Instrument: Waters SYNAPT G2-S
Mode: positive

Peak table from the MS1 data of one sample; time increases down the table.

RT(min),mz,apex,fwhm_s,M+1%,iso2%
7.72,350.253,2.3e3,36,38,-
7.72,228.269,2.2e3,20,-,-
7.72,339.270,1.3e3,12,-,-
7.72,286.310,6.5e2,12,-,-
7.72,239.089,4.4e2,64,-,-
7.80,115.965,2.2e3,136,-,-
7.80,336.250,2.1e3,28,-,-
7.80,258.280,1.3e3,21,-,-
7.80,371.162,8.0e2,20,-,-
7.80,156.042,4.5e2,49,-,-
7.80,288.922,3.3e2,28,-,-
7.80,289.125,3.2e2,41,-,-
7.80,339.158,2.5e2,39,-,-
7.80,110.009,1.9e2,48,-,-
7.86,191.179,1.1e3,28,-,-
7.86,282.278,9.6e2,24,-,-
7.86,531.254,4.5e2,13,-,-
7.86,102.955,4.2e2,128,-,-
7.86,136.112,1.8e2,31,-,-
7.86,116.963,1.6e2,39,-,-
7.93,149.096,1.1e3,24,-,-
7.93,305.210,8.0e2,24,-,-
7.93,327.192,3.1e2,51,-,-
7.93,215.890,2.3e2,36,-,-
7.99,345.203,8.1e2,16,-,-
7.99,293.208,7.7e2,43,-,-
7.99,245.151,7.5e2,12,-,-
7.99,112.967,3.8e2,99,-,-
7.99,187.147,3.4e2,23,-,-
7.99,185.114,2.7e2,51,-,-
7.99,243.122,2.6e2,39,-,-
7.99,449.198,1.5e2,28,-,-
8.07,323.160,6.9e2,20,-,-
8.07,281.172,1.6e2,36,-,-
8.07,182.059,1.4e2,44,-,-
8.13,286.311,1.6e3,16,-,-
8.13,351.213,8.1e2,24,-,-
8.13,259.165,4.9e2,31,-,-
8.13,331.189,3.1e2,41,-,-
8.13,309.203,1.8e2,28,-,-
8.18,375.214,1.5e3,15,-,-
8.18,337.232,5.7e2,28,-,-
8.18,263.236,3.9e2,31,-,-
8.26,141.984,1.7e3,161,14,18
8.26,436.344,9.4e2,33,33,-
8.26,249.183,7.0e2,48,-,-
8.26,126.960,6.3e2,84,-,-
8.26,325.198,5.2e2,20,-,-
8.26,301.144,1.9e2,28,-,-
8.32,321.205,5.8e2,21,-,-
8.32,299.219,4.5e2,40,-,-
8.32,247.166,2.7e2,36,-,-
8.32,166.098,1.8e2,39,-,-
8.40,235.168,8.6e2,20,-,-
8.40,393.224,5.3e2,24,-,-
8.40,291.193,2.8e2,52,-,-
8.46,174.090,3.8e2,149,-,-
8.53,100.511,8.2e2,68,-,-
8.53,263.198,7.1e2,31,-,-
8.53,165.991,5.4e2,81,-,-
8.53,236.167,4.7e2,61,-,-
8.53,133.975,3.4e2,87,-,-
8.53,140.962,1.8e2,28,-,-
8.59,385.178,1.5e3,44,23,-
8.65,269.209,1.4e3,20,-,-
8.65,313.233,8.5e2,28,-,-
8.65,105.034,7.3e2,36,-,-
8.65,140.994,5.3e2,81,-,-
8.65,401.153,5.0e2,23,-,-
8.65,235.170,2.7e2,43,-,-
8.65,215.891,2.4e2,33,-,-
8.65,167.986,2.4e2,84,-,-
8.65,145.955,2.2e2,87,-,-
8.73,317.209,2.2e3,28,-,-
8.73,149.024,1.5e3,16,-,-
8.73,124.965,1.3e3,125,-,-
8.73,279.193,1.1e3,25,-,-
8.73,473.310,8.3e2,28,-,-
8.73,441.224,4.7e2,33,-,-
8.73,243.885,3.5e2,48,-,-
8.73,121.103,1.9e2,87,-,-
8.79,683.405,2.0e3,16,-,-
8.79,277.214,1.4e3,28,-,-
8.79,319.224,3.7e2,36,-,-
8.79,304.297,2.7e2,35,-,-
8.79,221.162,2.0e2,41,-,-
8.87,581.330,1.9e3,32,-,-
8.87,603.340,1.8e3,12,-,-
8.87,508.383,5.4e2,20,-,-
8.87,353.174,3.7e2,16,-,-
8.87,331.209,2.7e2,72,-,-
8.92,349.234,7.8e2,23,-,-
9.00,383.183,5.7e2,28,-,-
9.00,100.076,2.2e2,43,-,-
9.06,611.353,2.0e3,20,-,-
9.06,283.223,2.0e3,16,-,-
9.06,327.250,1.9e3,16,-,-
9.06,550.429,1.5e3,33,40,-
9.06,291.228,1.1e3,20,-,-
9.06,236.163,3.0e2,49,-,-
9.12,363.250,1.3e3,23,-,-
9.12,367.243,4.5e2,23,-,-
9.20,321.239,1.2e3,57,-,-
9.20,282.277,8.8e2,23,-,-
9.20,580.419,2.4e2,23,-,-
9.26,133.064,1.2e3,152,-,-
9.26,399.214,1.1e3,24,33,-
9.26,307.224,9.0e2,17,-,-
9.26,415.187,6.3e2,28,-,-
9.26,343.221,5.3e2,48,-,-
9.26,559.091,4.2e2,17,-,-
9.26,575.412,4.2e2,33,-,-
9.26,497.397,4.1e2,20,-,-
9.34,489.316,2.1e3,20,-,-
9.34,305.244,1.2e3,25,-,-
9.34,487.358,1.0e3,20,-,-
9.34,557.094,5.9e2,37,-,-
9.34,541.120,4.8e2,28,-,-
9.34,374.302,4.5e2,32,-,-
9.39,443.333,1.5e3,37,26,-
9.39,622.468,7.0e2,32,48,-
9.39,531.382,7.0e2,24,-,-
9.39,362.303,6.4e2,20,-,-
9.39,220.112,6.1e2,97,-,-
9.39,118.065,4.1e2,129,-,-
9.39,665.295,3.5e2,60,-,-
9.39,388.851,3.3e2,113,-,-
9.39,221.151,2.5e2,25,-,-
9.47,403.244,1.2e3,15,-,-
9.47,707.486,5.7e2,28,-,-
9.47,104.071,4.4e2,101,-,-
9.47,303.105,3.1e2,32,-,-
9.47,134.071,2.8e2,37,-,-
9.53,371.256,2.0e3,20,-,-
9.53,427.244,9.5e2,20,-,-
9.53,443.218,9.2e2,17,-,-
9.53,351.249,9.1e2,25,-,-
9.53,319.261,8.3e2,20,-,-
9.53,136.022,7.1e2,149,-,-
9.53,467.296,7.1e2,17,-,-
9.53,329.227,6.2e2,90,-,-
9.53,595.340,4.6e2,24,-,-
9.53,143.959,4.6e2,24,-,-
9.53,137.071,4.5e2,129,-,-
9.53,242.848,4.5e2,53,-,-
9.53,664.513,4.4e2,25,-,-
9.53,308.207,3.6e2,45,-,-
9.53,191.129,3.2e2,33,-,-
9.53,751.517,2.8e2,35,-,-
9.59,261.109,1.7e3,259,-,-
9.59,114.067,1.2e3,129,-,-
9.59,339.248,1.0e3,25,-,-
9.59,353.209,8.6e2,12,-,-
9.59,138.055,7.3e2,68,-,-
9.59,325.233,5.4e2,33,-,-
9.59,241.177,5.3e2,105,-,-
9.59,398.240,5.0e2,85,-,-
9.59,621.270,4.5e2,128,-,-
9.59,284.816,4.3e2,48,-,-
9.59,787.584,3.9e2,17,-,-
9.59,153.103,3.8e2,28,-,-
9.59,141.067,3.7e2,57,-,-
9.59,236.998,3.4e2,37,-,-
9.59,489.193,3.3e2,60,-,-
9.59,347.132,3.2e2,60,-,-
9.59,415.276,3.1e2,25,-,-
9.59,789.588,2.0e2,25,-,-
9.67,216.837,9.4e2,90,-,-
9.67,207.110,6.1e2,80,-,-
9.67,705.507,5.1e2,25,-,-
9.67,114.092,4.8e2,125,-,-
9.67,229.068,4.7e2,73,-,-
9.67,290.074,4.6e2,37,-,-
9.67,540.799,3.9e2,80,-,-
9.67,258.821,3.8e2,50,-,-
9.67,371.161,2.9e2,52,-,-
9.67,786.824,2.8e2,25,-,-
9.67,165.138,2.5e2,68,-,-
9.73,236.168,1.0e3,121,-,-
9.73,793.560,7.4e2,17,-,-
9.73,136.049,4.5e2,117,-,-
9.73,166.085,4.4e2,60,-,-
9.73,157.084,4.2e2,266,-,-
9.73,338.341,3.9e2,93,-,-
9.73,399.248,3.3e2,61,-,-
9.73,472.812,3.2e2,33,-,-
9.73,333.335,3.1e2,81,-,-
9.73,221.164,3.0e2,101,-,-
9.73,702.858,2.8e2,25,-,-
9.73,384.844,2.6e2,25,-,-
9.81,481.312,2.0e3,12,-,-
9.81,609.358,1.7e3,20,-,-
9.81,383.276,1.6e3,17,-,-
9.81,282.221,1.1e3,270,-,-
9.81,361.242,3.9e2,48,-,-
9.81,185.889,3.8e2,73,-,-
9.81,365.104,3.3e2,60,-,-
9.81,284.332,2.5e2,37,-,-
9.87,200.863,1.6e3,85,-,-
9.87,677.473,1.3e3,24,-,-
9.87,187.126,1.2e3,250,-,-
9.87,250.177,1.0e3,20,-,-
9.87,252.876,8.8e2,121,-,-
9.87,339.251,8.5e2,20,-,-
9.87,110.072,7.8e2,254,-,-
9.87,224.030,7.2e2,217,-,-
9.87,758.218,5.5e2,65,-,-
9.87,780.145,5.5e2,60,-,-
9.87,359.105,5.3e2,28,-,-
9.87,343.172,4.6e2,96,-,-
9.87,139.123,4.4e2,65,-,-
9.87,151.098,2.8e2,52,-,-
9.95,779.148,9.9e2,48,55,55
9.95,176.117,6.3e2,53,-,-
9.95,401.144,5.4e2,25,-,-
9.95,759.218,4.6e2,40,-,-
9.95,231.135,3.9e2,50,-,-
9.95,577.244,3.4e2,68,-,-
9.95,572.834,3.3e2,65,-,-
9.95,262.114,3.0e2,105,-,-
9.95,376.217,2.6e2,52,-,-
9.95,299.183,2.4e2,37,-,-
10.01,189.114,5.8e2,50,-,-
10.01,274.167,4.1e2,81,-,-
10.01,152.022,3.9e2,93,-,-
10.01,533.219,3.4e2,53,-,-
10.01,479.334,3.0e2,56,-,-
10.01,338.108,2.9e2,100,-,-
10.01,524.824,2.6e2,40,-,-
10.06,327.099,1.8e3,25,-,-
10.06,301.075,1.8e3,249,-,-
10.06,279.092,1.5e3,118,-,-
10.06,249.184,1.3e3,15,-,-
10.06,230.143,1.2e3,225,-,-
10.06,343.131,1.2e3,37,-,-
10.06,385.234,1.1e3,20,-,-
10.06,787.587,1.0e3,23,-,-
10.06,421.231,9.8e2,101,-,-
10.06,289.154,8.7e2,65,-,-
10.06,377.208,8.7e2,15,-,-
10.06,350.254,8.1e2,37,-,-
10.06,441.296,7.3e2,73,-,-
10.06,343.072,6.5e2,15,-,-
10.06,289.125,6.3e2,245,-,-
10.06,379.113,6.0e2,15,-,-
10.06,761.567,5.4e2,56,-,-
10.06,451.304,4.6e2,25,-,-
10.06,447.101,4.3e2,15,-,-
10.06,703.545,4.3e2,48,-,-
10.06,178.097,4.0e2,32,-,-
10.06,395.239,3.8e2,113,-,-
10.06,120.081,3.3e2,69,-,-
10.06,299.111,3.2e2,32,-,-
10.06,845.695,3.1e2,48,75,-
10.06,317.136,2.9e2,53,-,-
10.06,272.154,2.5e2,17,-,-
10.14,171.150,1.8e3,262,17,-
10.14,137.108,9.2e2,52,-,-
10.14,226.159,6.8e2,77,-,-
10.14,347.130,4.0e2,189,-,-
10.14,181.095,3.8e2,37,-,-
10.14,787.676,2.7e2,32,-,-
10.20,199.181,1.4e3,245,-,-
10.20,363.250,9.2e2,16,-,-
10.20,163.098,7.2e2,141,-,-
10.20,320.863,6.7e2,93,-,-
10.20,485.343,6.7e2,20,-,-
10.20,359.204,4.3e2,136,-,-
10.20,219.109,3.0e2,36,-,-
10.20,556.771,3.0e2,28,-,-
10.28,383.313,2.3e3,21,-,-
10.28,565.385,2.1e3,16,-,-
10.28,549.411,1.5e3,13,-,-
10.28,284.294,1.4e3,12,-,-
10.28,268.850,8.1e2,110,-,-
10.28,285.203,7.1e2,121,-,-
10.28,239.089,5.9e2,93,-,-
10.28,221.116,3.7e2,45,-,-
10.28,201.112,3.4e2,78,-,-
10.28,128.954,2.7e2,33,-,-
10.28,404.823,2.3e2,40,-,-
10.34,274.170,5.6e2,61,-,-
10.34,382.315,4.9e2,210,-,-
10.34,163.123,3.4e2,200,-,-
10.34,188.119,3.3e2,57,-,-
10.34,261.145,3.1e2,36,-,-
10.34,329.156,3.1e2,36,-,-
10.42,258.279,7.4e2,242,-,-
10.42,318.124,4.9e2,205,-,-
10.42,107.061,4.8e2,72,-,-
10.42,401.141,3.4e2,36,-,-
10.42,537.350,3.2e2,112,-,-
10.42,240.003,2.8e2,52,-,-
10.42,269.137,2.8e2,45,-,-
10.42,232.810,2.2e2,45,-,-
10.48,598.834,8.5e2,28,-,-
10.48,326.378,7.7e2,217,-,-
10.48,336.837,6.0e2,121,-,-
10.48,373.218,4.1e2,57,-,-
10.48,161.108,3.4e2,20,-,-
10.48,203.130,2.8e2,40,-,-
10.48,740.754,2.7e2,20,-,-
10.48,292.074,2.4e2,53,-,-
10.53,504.845,4.3e2,48,-,-
10.53,556.858,3.9e2,112,-,-
10.53,320.866,3.8e2,45,-,-
10.53,472.811,3.6e2,48,-,-
10.53,329.192,3.6e2,73,-,-
10.53,132.988,2.5e2,35,-,-
10.53,279.157,2.2e2,52,-,-
10.61,360.243,1.3e3,241,-,-
10.61,215.089,8.6e2,124,-,-
10.61,135.003,6.8e2,234,-,-
10.61,259.115,5.7e2,218,-,-
10.61,640.819,4.9e2,169,-,-
10.61,153.102,4.5e2,141,-,-
10.61,691.491,4.3e2,96,-,-
10.61,287.147,3.7e2,81,-,-
10.61,666.827,3.5e2,28,-,-
10.61,608.785,2.9e2,113,-,-
10.61,665.297,2.7e2,45,-,-
10.61,175.098,2.7e2,48,-,-
10.67,285.131,5.4e2,105,-,-
10.67,149.024,4.6e2,84,-,-
10.67,838.833,4.3e2,137,-,-
10.67,220.114,3.9e2,45,-,-
10.67,377.209,3.6e2,80,-,-
10.67,380.898,3.0e2,121,-,-
10.67,153.065,2.4e2,28,-,-
10.67,124.076,2.2e2,33,-,-
10.67,172.112,2.2e2,28,-,-
10.75,235.131,4.6e2,92,-,-
10.75,150.091,3.2e2,43,-,-
10.75,192.139,3.2e2,73,-,-
10.75,817.655,2.2e2,36,-,-
10.75,464.856,2.0e2,32,-,-
10.81,243.120,1.2e3,237,-,-
10.81,190.097,5.3e2,145,-,-
10.81,139.087,4.7e2,245,-,-
10.81,229.105,4.4e2,101,-,-
10.81,303.107,4.3e2,45,-,-
10.81,504.839,3.8e2,28,-,-
10.81,766.754,2.9e2,60,-,-
10.81,818.665,2.0e2,25,-,-
10.89,233.078,9.0e2,214,-,-
10.89,151.087,4.1e2,225,-,-
10.89,126.078,3.6e2,48,-,-
10.89,166.109,3.3e2,73,-,-
10.89,231.147,2.4e2,53,-,-
10.94,677.447,4.9e2,36,-,-
10.94,750.773,4.4e2,73,-,-
10.94,333.334,3.9e2,96,-,-
10.94,692.832,3.7e2,88,-,-
10.94,429.317,3.6e2,185,-,-
10.94,846.703,2.9e2,68,-,-
10.94,444.242,2.7e2,16,-,-
10.94,173.108,2.4e2,43,-,-
10.94,152.022,2.4e2,63,-,-
10.94,126.086,2.2e2,32,-,-
10.94,240.002,2.1e2,28,-,-
11.00,162.103,9.0e2,222,-,-
11.00,818.770,4.3e2,160,-,-
11.00,121.040,4.2e2,108,-,-
11.00,488.870,4.1e2,104,-,-
11.00,256.263,3.7e2,53,-,-
11.00,776.790,3.6e2,117,-,-
11.00,427.208,3.3e2,28,-,-
11.00,834.750,2.9e2,41,-,-
11.00,299.110,2.8e2,33,-,-
11.08,582.399,1.8e3,16,-,-
11.08,579.924,8.8e2,21,-,-
11.08,192.113,4.6e2,101,-,-
11.08,307.187,4.3e2,125,-,-
11.08,373.217,4.3e2,56,-,-
11.08,572.832,4.1e2,56,-,-
11.08,289.068,3.9e2,128,-,-
11.08,133.077,3.0e2,221,-,-
11.14,139.098,5.2e2,140,-,-
11.14,193.132,5.0e2,197,-,-
11.14,313.162,4.4e2,265,-,-
11.14,135.092,4.2e2,202,-,-
11.14,376.217,4.2e2,56,-,-
11.14,277.104,3.7e2,106,-,-
11.14,174.103,3.7e2,45,-,-
11.14,249.050,3.5e2,28,-,-
11.14,421.324,3.4e2,21,-,-
11.14,303.104,3.3e2,53,-,-
11.14,422.880,2.7e2,36,-,-
11.22,230.248,1.4e3,213,-,-
11.22,144.983,1.3e3,121,-,-
11.22,702.860,5.9e2,76,-,-
11.22,130.066,5.4e2,221,-,-
11.22,718.842,4.9e2,36,-,-
11.22,614.806,3.7e2,64,-,-
11.22,708.803,3.7e2,108,-,-
11.22,362.149,2.6e2,73,-,-
11.22,191.031,2.4e2,36,-,-
11.22,803.656,2.1e2,28,-,-
11.28,261.131,1.4e3,257,-,-
11.28,304.299,5.7e2,124,-,-
